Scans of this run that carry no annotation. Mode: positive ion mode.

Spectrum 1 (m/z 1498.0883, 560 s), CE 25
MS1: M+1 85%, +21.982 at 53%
{"ms2": [[184.0742, 100], [758.5730, 29], [86.0973, 3], [125.0004, 1]]}

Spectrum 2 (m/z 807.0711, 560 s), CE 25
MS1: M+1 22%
{"ms2": [[623.5037, 100], [146.9825, 71], [747.4966, 57], [184.0742, 30], [601.5219, 25], [86.0974, 22], [465.2401, 4], [95.0865, 2], [81.0708, 2], [83.0526, 2]]}

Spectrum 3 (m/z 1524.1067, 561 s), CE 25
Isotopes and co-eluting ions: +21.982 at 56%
{"ms2": [[184.0740, 100], [784.5837, 16], [784.4615, 5], [785.5926, 4], [86.0973, 3], [785.4762, 3], [185.0773, 3], [125.0005, 2]]}

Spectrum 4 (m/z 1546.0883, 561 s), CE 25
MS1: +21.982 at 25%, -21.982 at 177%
{"ms2": [[806.5704, 100], [184.0742, 64], [623.5040, 55], [747.4968, 43], [146.9825, 30], [784.4808, 14], [86.0974, 14], [601.5220, 12], [185.0776, 8], [780.5556, 5]]}

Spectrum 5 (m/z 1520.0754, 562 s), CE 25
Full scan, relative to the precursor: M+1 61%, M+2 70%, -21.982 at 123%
{"ms2": [[780.5550, 100], [597.4883, 51], [721.4815, 46], [184.0744, 29], [146.9825, 26], [575.5058, 13], [86.0975, 11], [599.5083, 4], [185.0778, 3], [86.7257, 3]]}

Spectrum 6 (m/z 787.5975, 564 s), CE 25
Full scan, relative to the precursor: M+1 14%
{"ms2": [[184.0741, 100], [185.0776, 31], [186.0785, 22], [86.0973, 5], [125.0006, 3], [187.0820, 3], [646.4875, 2], [87.1006, 1]]}

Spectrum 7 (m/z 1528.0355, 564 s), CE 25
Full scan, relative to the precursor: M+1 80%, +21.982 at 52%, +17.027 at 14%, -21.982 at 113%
{"ms2": [[788.5235, 100], [184.0743, 95], [762.5073, 87], [647.5049, 80], [621.4882, 61], [164.0091, 57], [745.4816, 34], [719.4658, 27], [599.5067, 20], [120.9668, 20]]}

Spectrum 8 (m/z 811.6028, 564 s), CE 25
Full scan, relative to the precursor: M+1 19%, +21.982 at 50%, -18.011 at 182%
{"ms2": [[184.0741, 100], [185.0776, 15], [186.0785, 5], [86.0973, 5], [207.9992, 4], [167.9804, 3], [125.0005, 3], [529.2513, 2], [464.2273, 2], [463.2247, 2]]}

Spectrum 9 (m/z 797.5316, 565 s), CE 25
{"ms2": [[184.0742, 100], [185.0776, 12], [738.4594, 6], [86.0974, 6], [162.9564, 5], [125.0006, 3], [195.0041, 2]]}

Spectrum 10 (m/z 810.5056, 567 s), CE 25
{"ms2": [[184.0741, 100], [185.0775, 5], [86.0974, 5], [125.0005, 3], [186.0785, 2]]}

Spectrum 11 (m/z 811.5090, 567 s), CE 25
{"ms2": [[184.0741, 100], [185.0775, 11], [86.0974, 5], [125.0005, 3], [186.0784, 2]]}

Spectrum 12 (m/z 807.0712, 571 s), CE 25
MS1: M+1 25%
{"ms2": [[623.5031, 100], [146.9823, 65], [747.4955, 52], [601.5211, 23], [86.0973, 22], [184.0741, 12], [491.2551, 4], [624.5065, 2], [83.0526, 2], [95.0865, 2]]}

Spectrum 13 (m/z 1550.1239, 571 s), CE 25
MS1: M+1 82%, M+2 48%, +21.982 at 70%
{"ms2": [[184.0741, 100], [784.5898, 23], [623.5054, 12], [806.5688, 12], [146.9824, 11], [86.0973, 9], [747.4958, 8], [624.5051, 7], [807.5717, 7], [832.5904, 4]]}

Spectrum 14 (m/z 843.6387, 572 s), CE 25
{"ms2": [[184.0741, 100], [784.5924, 18], [86.0974, 4], [785.5926, 2], [125.0010, 2], [619.4346, 1], [528.3495, 1], [146.9822, 1], [623.5038, 1]]}

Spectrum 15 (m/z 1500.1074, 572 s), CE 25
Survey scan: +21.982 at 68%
{"ms2": [[184.0742, 100], [784.5899, 26], [760.4890, 4], [761.4933, 3], [86.0975, 3], [806.5755, 1], [125.0005, 1]]}

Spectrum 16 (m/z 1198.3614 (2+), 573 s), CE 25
{"ms2": [[806.5704, 100], [623.5039, 60], [747.4963, 48], [146.9823, 25], [807.5720, 23], [86.0974, 15], [624.5063, 12], [748.5004, 11], [601.5231, 11], [184.0746, 9]]}

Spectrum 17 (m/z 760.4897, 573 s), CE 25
{"ms2": [[184.0741, 100], [760.4841, 74], [185.0776, 20], [186.0786, 7], [167.9805, 5], [504.2482, 5], [439.2236, 5], [86.0974, 4], [717.4474, 3], [125.0005, 2]]}

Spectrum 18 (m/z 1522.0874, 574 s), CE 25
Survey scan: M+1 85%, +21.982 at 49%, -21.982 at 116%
{"ms2": [[806.5702, 100], [623.5041, 67], [747.4965, 50], [146.9824, 28], [184.0741, 22], [86.0974, 17], [601.5206, 12], [760.4874, 8], [89.6162, 3], [780.5515, 3]]}

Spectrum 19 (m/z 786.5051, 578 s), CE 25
{"ms2": [[184.0739, 100], [786.4980, 41], [185.0773, 20], [186.0782, 6], [86.0973, 5], [504.2476, 3], [125.0004, 3], [439.2237, 3], [167.9804, 3], [743.4589, 2]]}

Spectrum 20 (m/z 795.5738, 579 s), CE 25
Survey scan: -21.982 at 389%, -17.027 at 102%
{"ms2": [[612.5071, 100], [795.5740, 88], [146.9823, 83], [736.4993, 69], [590.5240, 32], [86.0973, 23], [184.0739, 15], [611.5046, 14], [735.5006, 6], [589.5225, 6]]}

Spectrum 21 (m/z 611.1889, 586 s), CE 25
{"ms2": [[356.0719, 100], [355.0706, 67], [239.0957, 27], [285.0108, 21], [300.0622, 21], [240.0967, 19], [299.0617, 18], [91.0582, 16], [286.0089, 15], [167.0563, 12]]}

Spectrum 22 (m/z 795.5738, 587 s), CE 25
{"ms2": [[184.0741, 100], [185.0775, 12], [612.5071, 7], [86.0974, 6], [146.9824, 6], [736.4995, 5], [125.0004, 2], [590.5250, 2], [611.5065, 1]]}

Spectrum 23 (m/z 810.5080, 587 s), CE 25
{"ms2": [[184.0741, 100], [86.0974, 4], [125.0005, 2], [669.5479, 2], [751.4708, 2], [387.2903, 2], [162.9562, 2], [167.9803, 1]]}

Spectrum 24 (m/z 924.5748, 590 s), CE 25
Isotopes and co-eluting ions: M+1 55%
{"ms2": [[673.5197, 100], [856.5859, 91], [797.5122, 64], [146.9825, 19], [86.0974, 13], [651.5376, 11], [550.3324, 3], [513.2361, 2], [469.2715, 1], [578.5275, 1]]}

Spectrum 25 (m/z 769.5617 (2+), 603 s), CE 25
{"ms2": [[756.5538, 100], [782.5703, 98], [146.9824, 96], [628.5411, 85], [599.5042, 63], [697.4800, 61], [723.4970, 51], [573.4872, 51], [184.0742, 49], [86.0973, 31]]}

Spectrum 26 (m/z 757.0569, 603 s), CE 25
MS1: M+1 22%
{"ms2": [[146.9823, 100], [573.4868, 68], [697.4801, 53], [551.5051, 37], [86.0973, 24], [441.2392, 6], [239.2378, 3], [95.0864, 3], [84.0591, 2], [184.0741, 2]]}

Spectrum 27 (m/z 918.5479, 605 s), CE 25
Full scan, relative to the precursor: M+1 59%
{"ms2": [[782.5701, 100], [723.4962, 49], [599.5029, 48], [146.9824, 43], [577.5209, 19], [86.0974, 16], [314.0375, 8], [918.5382, 7], [340.0377, 6], [504.3498, 3]]}

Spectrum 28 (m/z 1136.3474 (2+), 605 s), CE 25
{"ms2": [[756.5546, 100], [782.5703, 60], [146.9824, 44], [697.4822, 39], [573.4877, 30], [723.4984, 24], [599.5035, 23], [757.5563, 20], [86.0973, 18], [783.5743, 16]]}

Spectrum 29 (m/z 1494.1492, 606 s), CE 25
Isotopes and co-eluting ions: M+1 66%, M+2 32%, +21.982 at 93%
{"ms2": [[184.0741, 100], [760.5879, 11], [734.5729, 11], [1494.1516, 6], [86.0974, 5], [198.0899, 2], [146.9823, 1], [782.5707, 1], [104.1078, 1], [599.5060, 1]]}

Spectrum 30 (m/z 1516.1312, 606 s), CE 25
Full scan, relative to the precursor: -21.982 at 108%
{"ms2": [[782.5697, 100], [756.5547, 83], [146.9825, 63], [599.5033, 41], [723.4965, 39], [697.4802, 32], [86.0974, 30], [573.4871, 28], [1516.1301, 15], [577.5214, 12]]}

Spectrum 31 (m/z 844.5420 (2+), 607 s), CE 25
{"ms2": [[844.5406, 100], [798.5353, 41], [478.3312, 28], [504.3469, 25], [588.2996, 23], [577.5206, 20], [739.4614, 9], [562.2822, 7], [86.0973, 7], [784.5759, 6]]}

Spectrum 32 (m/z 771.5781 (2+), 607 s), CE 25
{"ms2": [[184.0741, 100], [782.5692, 41], [504.3467, 24], [599.5031, 21], [723.4963, 19], [760.5868, 18], [146.9823, 16], [478.3307, 10], [577.5210, 10], [86.0973, 9]]}

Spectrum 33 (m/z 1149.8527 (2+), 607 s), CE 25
{"ms2": [[782.5701, 100], [756.5543, 46], [723.4960, 44], [146.9824, 44], [599.5036, 40], [783.5724, 29], [697.4808, 20], [86.0973, 19], [573.4874, 15], [577.5202, 11]]}

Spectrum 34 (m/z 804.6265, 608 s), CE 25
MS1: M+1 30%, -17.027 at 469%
{"ms2": [[184.0742, 100], [621.4871, 19], [760.5917, 19], [86.0973, 11], [146.9828, 10], [745.4804, 9], [478.3331, 8], [504.3456, 5], [726.8545, 3], [506.3542, 2]]}

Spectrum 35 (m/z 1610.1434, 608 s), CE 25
{"ms2": [[782.5700, 100], [599.5039, 46], [723.4966, 41], [146.9824, 35], [783.5739, 22], [86.0974, 17], [577.5215, 14], [1542.1572, 10], [600.5071, 9], [724.5005, 9]]}

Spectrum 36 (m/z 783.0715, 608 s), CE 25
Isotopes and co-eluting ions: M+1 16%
{"ms2": [[146.9823, 100], [599.5027, 93], [723.4955, 63], [577.5208, 38], [86.0973, 26], [184.0740, 8], [467.2552, 5], [600.5061, 3], [95.0864, 3], [86.9496, 2]]}

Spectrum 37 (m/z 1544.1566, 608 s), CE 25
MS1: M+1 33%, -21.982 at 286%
{"ms2": [[783.5724, 100], [782.5692, 98], [146.9823, 80], [599.5030, 61], [723.4962, 49], [600.5063, 48], [724.4994, 43], [86.0973, 32], [577.5211, 19], [784.5756, 19]]}

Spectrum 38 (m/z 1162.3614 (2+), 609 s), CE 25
{"ms2": [[782.5695, 100], [723.4963, 43], [599.5034, 41], [146.9824, 28], [783.5735, 21], [577.5213, 11], [86.0973, 11], [724.5001, 8], [600.5070, 7], [1542.1542, 6]]}

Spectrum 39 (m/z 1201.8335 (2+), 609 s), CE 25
{"ms2": [[782.5701, 100], [723.4969, 47], [599.5038, 46], [146.9825, 43], [504.3466, 31], [1620.0931, 26], [783.5743, 26], [86.0974, 22], [577.5208, 18], [860.5121, 18]]}

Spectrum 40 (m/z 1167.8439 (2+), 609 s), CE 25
{"ms2": [[1167.8346, 100], [504.3466, 80], [184.0742, 43], [478.3314, 34], [86.0974, 22], [577.5212, 17], [814.5080, 17], [879.0800, 16], [104.1079, 16], [505.3508, 12]]}

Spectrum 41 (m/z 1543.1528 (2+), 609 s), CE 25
{"ms2": [[782.5692, 100], [723.4961, 40], [599.5031, 36], [146.9824, 25], [783.5731, 21], [86.0973, 13], [577.5212, 9], [724.4998, 8], [600.5066, 6], [1543.1473, 6]]}

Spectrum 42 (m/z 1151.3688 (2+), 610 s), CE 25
{"ms2": [[184.0741, 100], [782.5694, 51], [760.5878, 28], [723.4967, 22], [599.5034, 19], [504.3466, 15], [146.9823, 13], [783.5733, 11], [1151.3715, 10], [86.0974, 10]]}

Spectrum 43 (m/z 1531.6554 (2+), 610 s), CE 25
{"ms2": [[504.3467, 100], [184.0741, 99], [782.5676, 70], [1531.6365, 57], [198.0898, 56], [1151.3690, 47], [1151.8580, 42], [86.0974, 39], [478.3314, 39], [760.5874, 30]]}

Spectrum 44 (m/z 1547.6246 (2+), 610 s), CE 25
{"ms2": [[184.0741, 100], [760.5881, 11], [504.3466, 10], [1167.3423, 10], [1547.6215, 9], [787.6075, 9], [786.6037, 9], [761.5910, 9], [198.0898, 8], [1167.8304, 7]]}

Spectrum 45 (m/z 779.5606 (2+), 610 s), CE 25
{"ms2": [[504.3469, 100], [779.5604, 83], [478.3313, 70], [798.5349, 37], [577.5211, 36], [651.4420, 33], [1054.7776, 26], [1080.7975, 17], [86.0973, 14], [922.5192, 14]]}

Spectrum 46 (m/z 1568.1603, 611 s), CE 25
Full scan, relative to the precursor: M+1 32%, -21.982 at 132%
{"ms2": [[782.5696, 100], [146.9824, 61], [599.5036, 57], [723.4966, 49], [783.5734, 30], [86.0973, 30], [832.5860, 28], [649.5197, 26], [184.0741, 22], [577.5213, 19]]}

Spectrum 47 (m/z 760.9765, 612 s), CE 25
{"ms2": [[184.0741, 100], [86.0974, 4], [125.0005, 2]]}

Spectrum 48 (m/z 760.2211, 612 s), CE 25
{"ms2": [[184.0741, 100], [86.0974, 2], [125.0005, 1]]}

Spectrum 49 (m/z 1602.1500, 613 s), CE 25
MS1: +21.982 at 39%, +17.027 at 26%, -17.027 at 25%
{"ms2": [[184.0741, 100], [810.6038, 20], [811.6068, 6], [86.0974, 4], [185.0774, 2], [125.0006, 2], [146.9824, 1]]}

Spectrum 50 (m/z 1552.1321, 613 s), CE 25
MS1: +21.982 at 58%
{"ms2": [[184.0741, 100], [760.5880, 28], [86.0974, 2], [125.0004, 1]]}

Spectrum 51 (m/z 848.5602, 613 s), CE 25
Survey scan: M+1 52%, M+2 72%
{"ms2": [[789.4861, 100], [184.0742, 92], [162.9564, 62], [848.5585, 61], [86.0974, 32], [665.4927, 16], [627.5391, 5], [341.3069, 3], [575.5037, 3], [577.5233, 2]]}

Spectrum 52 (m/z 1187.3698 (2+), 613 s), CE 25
{"ms2": [[782.5702, 100], [832.5861, 47], [723.4965, 41], [599.5037, 41], [146.9824, 36], [649.5197, 32], [773.5127, 22], [783.5740, 21], [86.0974, 17], [577.5216, 14]]}

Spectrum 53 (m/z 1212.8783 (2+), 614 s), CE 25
{"ms2": [[832.5858, 100], [649.5194, 71], [782.5699, 53], [773.5123, 51], [146.9824, 31], [833.5892, 24], [723.4966, 24], [599.5034, 22], [86.0973, 19], [650.5233, 15]]}

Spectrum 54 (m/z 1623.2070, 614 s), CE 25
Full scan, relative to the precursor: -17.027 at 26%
{"ms2": [[184.0741, 100], [185.0774, 11], [811.6071, 11], [812.6103, 7], [810.6036, 6], [86.0974, 6], [198.0899, 3], [125.0005, 2], [186.0784, 2], [526.3308, 1]]}

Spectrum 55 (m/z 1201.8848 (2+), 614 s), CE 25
{"ms2": [[184.0742, 100], [832.5859, 53], [782.5697, 50], [146.9825, 48], [649.5203, 37], [783.5750, 34], [86.0974, 32], [833.5894, 31], [808.5872, 30], [773.5126, 26]]}

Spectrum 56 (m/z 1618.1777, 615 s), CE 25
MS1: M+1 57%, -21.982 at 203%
{"ms2": [[832.5864, 100], [649.5195, 88], [773.5123, 57], [146.9824, 48], [808.5861, 43], [86.0963, 30], [782.5701, 27], [833.5883, 22], [625.5191, 22], [184.0743, 20]]}

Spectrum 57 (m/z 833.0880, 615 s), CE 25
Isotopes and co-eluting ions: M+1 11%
{"ms2": [[649.5187, 100], [773.5119, 41], [146.9824, 33], [86.0973, 16], [627.5376, 8], [341.3062, 6], [489.2396, 4], [650.5228, 2], [85.9433, 1], [649.4225, 1]]}

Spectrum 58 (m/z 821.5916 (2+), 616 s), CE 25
{"ms2": [[184.0742, 100], [146.9825, 84], [649.5200, 73], [832.5861, 63], [809.5895, 58], [650.5234, 56], [833.5890, 54], [808.5860, 51], [625.5204, 45], [86.0974, 42]]}

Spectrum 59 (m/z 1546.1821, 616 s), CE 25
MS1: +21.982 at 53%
{"ms2": [[184.0742, 100], [760.5886, 11], [786.6038, 10], [86.0974, 5], [787.6068, 3], [185.0775, 3], [1546.1862, 2], [761.5945, 2], [649.5225, 2], [198.0907, 2]]}

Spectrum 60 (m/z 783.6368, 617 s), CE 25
{"ms2": [[184.0742, 100], [146.9824, 72], [600.5070, 69], [724.5003, 54], [578.5250, 27], [86.0974, 23], [599.5040, 12], [723.4960, 6], [185.0776, 5], [577.5209, 4]]}

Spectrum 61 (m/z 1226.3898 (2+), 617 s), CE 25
{"ms2": [[832.5863, 100], [649.5195, 81], [808.5858, 64], [146.9826, 59], [833.5922, 57], [773.5129, 57], [86.0974, 39], [650.5227, 36], [809.5892, 28], [774.5146, 27]]}

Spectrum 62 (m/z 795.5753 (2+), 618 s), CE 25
{"ms2": [[654.5554, 100], [808.5858, 18], [184.0744, 16], [782.5680, 16], [606.5569, 16], [146.9827, 16], [625.5220, 11], [723.4976, 10], [599.5034, 9], [653.5540, 8]]}

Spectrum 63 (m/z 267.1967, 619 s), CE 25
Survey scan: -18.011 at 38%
{"ms2": [[267.1959, 100], [249.1861, 85], [95.0864, 23], [221.1910, 22], [239.2015, 17], [109.1021, 17], [81.0709, 16], [147.1174, 16], [123.0812, 16], [93.0708, 15]]}

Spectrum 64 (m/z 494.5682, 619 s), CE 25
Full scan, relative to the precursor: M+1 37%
{"ms2": [[494.5676, 100], [123.6365, 1]]}

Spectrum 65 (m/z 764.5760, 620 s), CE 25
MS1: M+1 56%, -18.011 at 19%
{"ms2": [[102.1286, 100], [623.5069, 18], [184.0742, 14], [186.0789, 5], [185.0768, 5], [579.5372, 3], [164.0090, 2], [187.0812, 1], [508.0883, 1], [643.2554, 1]]}

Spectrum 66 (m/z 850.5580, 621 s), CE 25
{"ms2": [[782.5701, 100], [577.5211, 88], [599.5032, 54], [723.4963, 47], [146.9824, 39], [576.5084, 38], [551.5046, 32], [578.5226, 19], [86.0974, 18], [550.4929, 18]]}

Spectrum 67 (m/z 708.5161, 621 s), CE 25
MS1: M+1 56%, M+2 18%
{"ms2": [[551.3306, 100], [607.3947, 95], [495.2677, 72], [663.4562, 72], [439.2050, 9], [663.5830, 4], [617.0787, 3], [399.8653, 2], [522.0682, 2], [607.4954, 2]]}

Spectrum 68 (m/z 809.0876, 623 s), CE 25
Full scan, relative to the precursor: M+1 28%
{"ms2": [[146.9823, 100], [625.5184, 100], [749.5111, 55], [603.5365, 31], [86.0973, 30], [465.2390, 5], [95.0863, 3], [81.0707, 3], [184.0741, 3], [626.5210, 2]]}

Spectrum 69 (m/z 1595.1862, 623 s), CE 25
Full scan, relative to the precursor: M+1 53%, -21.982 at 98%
{"ms2": [[808.5848, 100], [625.5189, 65], [749.5118, 48], [146.9823, 43], [809.5883, 26], [86.0973, 19], [603.5372, 15], [626.5228, 14], [750.5150, 11], [198.0897, 6]]}

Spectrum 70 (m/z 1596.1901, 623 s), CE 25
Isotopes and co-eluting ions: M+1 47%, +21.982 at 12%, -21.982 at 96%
{"ms2": [[809.5883, 100], [808.5850, 97], [146.9823, 73], [625.5189, 72], [626.5224, 57], [749.5119, 51], [750.5150, 46], [86.0973, 34], [810.5922, 21], [603.5373, 17]]}

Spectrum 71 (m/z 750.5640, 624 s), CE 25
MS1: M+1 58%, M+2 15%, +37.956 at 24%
{"ms2": [[88.1130, 100], [387.2908, 12], [184.0744, 5], [626.5235, 4], [364.2632, 3], [146.9825, 3], [185.0779, 1]]}

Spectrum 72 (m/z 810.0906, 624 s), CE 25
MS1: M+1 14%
{"ms2": [[626.5222, 100], [146.9823, 90], [750.5148, 64], [604.5403, 30], [86.0973, 26], [625.5195, 17], [184.0741, 7], [749.5123, 7], [603.5374, 5], [147.9856, 4]]}

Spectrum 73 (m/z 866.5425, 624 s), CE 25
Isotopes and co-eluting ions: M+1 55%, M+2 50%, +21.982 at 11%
{"ms2": [[808.5853, 100], [625.5198, 53], [749.5124, 46], [146.9824, 34], [603.5378, 13], [86.0975, 13], [626.5270, 8], [809.5876, 7], [502.3317, 6], [750.5126, 4]]}

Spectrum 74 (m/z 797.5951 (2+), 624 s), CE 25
{"ms2": [[184.0742, 100], [808.5846, 33], [502.3314, 25], [625.5196, 20], [749.5119, 18], [786.6039, 15], [146.9825, 13], [86.0974, 11], [506.3627, 10], [809.5861, 9]]}

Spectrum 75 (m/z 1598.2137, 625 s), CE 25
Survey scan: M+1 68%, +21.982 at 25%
{"ms2": [[184.0742, 100], [810.5937, 22], [809.5892, 20], [146.9824, 17], [86.0974, 13], [626.5231, 13], [808.5853, 11], [811.5975, 11], [750.5157, 10], [627.5263, 10]]}

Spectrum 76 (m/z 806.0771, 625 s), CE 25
{"ms2": [[502.3314, 100], [506.3632, 75], [86.0974, 33], [603.5370, 30], [663.4423, 20], [806.0772, 19], [503.3353, 14], [765.4763, 14], [663.9439, 12], [664.2726, 11]]}

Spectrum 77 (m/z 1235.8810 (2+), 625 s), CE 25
{"ms2": [[808.5858, 100], [625.5198, 43], [749.5123, 42], [146.9825, 24], [809.5893, 23], [86.0974, 12], [502.3313, 10], [603.5382, 9], [750.5161, 8], [626.5234, 8]]}

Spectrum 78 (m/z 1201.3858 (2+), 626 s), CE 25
{"ms2": [[808.5850, 100], [625.5191, 49], [749.5120, 45], [146.9824, 28], [809.5891, 21], [86.0973, 12], [603.5377, 11], [626.5231, 9], [750.5156, 8], [1594.1829, 6]]}

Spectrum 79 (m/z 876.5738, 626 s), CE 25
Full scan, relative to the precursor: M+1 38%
{"ms2": [[808.5854, 100], [625.5194, 60], [749.5123, 48], [146.9824, 36], [603.5377, 20], [86.0974, 12], [577.5215, 7], [502.3319, 3], [576.5098, 3], [465.2402, 2]]}

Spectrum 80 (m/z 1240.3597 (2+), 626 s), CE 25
{"ms2": [[808.5858, 100], [625.5195, 56], [749.5126, 47], [146.9824, 35], [502.3311, 34], [809.5887, 28], [86.0974, 24], [1672.1199, 19], [603.5379, 18], [886.5282, 17]]}

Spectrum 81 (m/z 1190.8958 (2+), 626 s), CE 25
{"ms2": [[184.0742, 100], [808.5850, 51], [786.6047, 26], [625.5201, 23], [502.3313, 23], [749.5129, 21], [1190.8854, 17], [146.9824, 15], [86.0974, 14], [809.5871, 13]]}

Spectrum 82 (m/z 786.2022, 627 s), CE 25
{"ms2": [[184.0741, 100], [86.0973, 5], [600.7184, 2], [197.2187, 2], [110.9313, 2], [476.1786, 2], [128.8322, 2]]}

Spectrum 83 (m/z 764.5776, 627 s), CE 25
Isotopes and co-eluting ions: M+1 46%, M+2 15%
{"ms2": [[102.1286, 100]]}

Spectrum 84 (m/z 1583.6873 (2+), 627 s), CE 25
{"ms2": [[184.0741, 100], [502.3312, 99], [808.5836, 79], [198.0900, 59], [1190.3932, 58], [1190.8834, 44], [86.0974, 41], [506.3627, 39], [809.5885, 29], [749.5113, 29]]}

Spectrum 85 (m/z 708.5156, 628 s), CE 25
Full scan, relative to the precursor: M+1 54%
{"ms2": [[551.3304, 100], [607.3936, 98], [495.2677, 77], [663.4565, 74], [439.2058, 9], [708.5140, 1], [495.1825, 1], [151.8416, 1], [137.8380, 1]]}

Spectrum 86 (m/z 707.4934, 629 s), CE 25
{"ms2": [[608.3958, 100], [551.3311, 83], [495.2676, 78], [607.3922, 65], [496.2714, 58], [552.3296, 56], [663.4537, 43], [707.4910, 43], [664.4644, 43], [184.0746, 34]]}

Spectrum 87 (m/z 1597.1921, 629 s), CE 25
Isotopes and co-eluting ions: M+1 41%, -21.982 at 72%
{"ms2": [[809.5891, 100], [808.5852, 73], [146.9824, 71], [625.5195, 57], [810.5932, 56], [626.5226, 55], [750.5158, 45], [749.5125, 42], [184.0741, 35], [86.0974, 35]]}

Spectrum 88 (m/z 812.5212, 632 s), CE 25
{"ms2": [[184.0742, 100], [812.5116, 38], [86.0974, 5], [528.2484, 3], [167.9805, 3], [185.0776, 3], [463.2244, 3], [125.0005, 2], [627.5378, 2], [508.2793, 1]]}

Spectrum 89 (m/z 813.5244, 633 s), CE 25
{"ms2": [[184.0741, 100], [813.5157, 35], [185.0775, 11], [86.0974, 5], [125.0005, 2], [167.9806, 2], [628.5406, 2], [529.2534, 2], [463.2246, 1], [528.2484, 1]]}

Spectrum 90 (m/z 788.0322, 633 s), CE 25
{"ms2": [[184.0741, 100], [185.0775, 14], [86.0974, 4], [125.0005, 2]]}

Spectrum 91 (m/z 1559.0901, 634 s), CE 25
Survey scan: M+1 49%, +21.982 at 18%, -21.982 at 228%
{"ms2": [[790.5383, 100], [649.5189, 81], [164.0090, 41], [747.4962, 35], [791.5418, 31], [650.5225, 21], [120.9669, 14], [627.5377, 12], [748.4998, 9], [341.3062, 6]]}

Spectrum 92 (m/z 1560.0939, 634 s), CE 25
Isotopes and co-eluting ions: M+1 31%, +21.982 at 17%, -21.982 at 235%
{"ms2": [[791.5417, 100], [790.5386, 95], [649.5191, 77], [650.5226, 71], [164.0090, 62], [747.4965, 33], [748.4998, 31], [120.9668, 22], [792.5453, 15], [627.5375, 13]]}

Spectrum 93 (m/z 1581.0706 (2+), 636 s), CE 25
{"ms2": [[812.5196, 100], [813.5233, 24], [184.0741, 5], [790.5377, 5], [90.2773, 4], [649.5203, 3], [164.0089, 2], [528.2490, 2], [791.5432, 2], [627.5357, 2]]}

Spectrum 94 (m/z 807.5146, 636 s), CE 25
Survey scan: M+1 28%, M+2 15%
{"ms2": [[184.0741, 100], [807.5135, 72], [764.4684, 65], [343.1954, 48], [179.9831, 40], [344.1997, 34], [666.5670, 17], [477.2303, 12], [478.2345, 10], [185.0779, 9]]}

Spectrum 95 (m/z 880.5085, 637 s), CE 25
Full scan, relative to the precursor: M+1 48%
{"ms2": [[812.5202, 100], [463.2243, 5], [528.2466, 4], [597.4896, 3], [167.9806, 3], [623.5069, 2], [667.5347, 2], [579.5353, 2], [769.4815, 2], [578.5268, 2]]}

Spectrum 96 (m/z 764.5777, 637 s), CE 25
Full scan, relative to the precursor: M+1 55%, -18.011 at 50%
{"ms2": [[102.1285, 100], [623.5034, 8], [184.0740, 3]]}

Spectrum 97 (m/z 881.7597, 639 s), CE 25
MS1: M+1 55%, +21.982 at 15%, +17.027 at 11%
{"ms2": [[881.7588, 100], [813.5242, 55], [580.5406, 11], [599.5030, 9], [579.5367, 9], [608.5723, 7], [577.5206, 6], [625.5195, 5], [607.5685, 5], [97.9701, 3]]}

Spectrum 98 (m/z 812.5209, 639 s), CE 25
{"ms2": [[184.0741, 100], [86.0974, 4], [125.0005, 2]]}

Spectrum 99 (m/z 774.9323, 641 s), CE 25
{"ms2": [[184.0741, 100], [86.0973, 4], [125.0005, 2], [352.0630, 2], [774.9332, 2]]}

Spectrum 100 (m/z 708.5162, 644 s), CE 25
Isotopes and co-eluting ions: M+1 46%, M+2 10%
{"ms2": [[607.3942, 100], [551.3303, 96], [663.4570, 80], [495.2682, 77], [439.2034, 7], [495.3508, 4], [551.4146, 2]]}

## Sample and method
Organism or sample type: Mus musculus
Instrument: Thermo Q Exactive Plus Orbitrap
This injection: genotype: wild type; time: 16 weeks; treatment: normal diet; method: positive mode, reversed phase C18; material: liver; chromatography: Reversed phase; ACQUITY UPLC CSH C18 (100 x 2.1mm,1.7um)
Project: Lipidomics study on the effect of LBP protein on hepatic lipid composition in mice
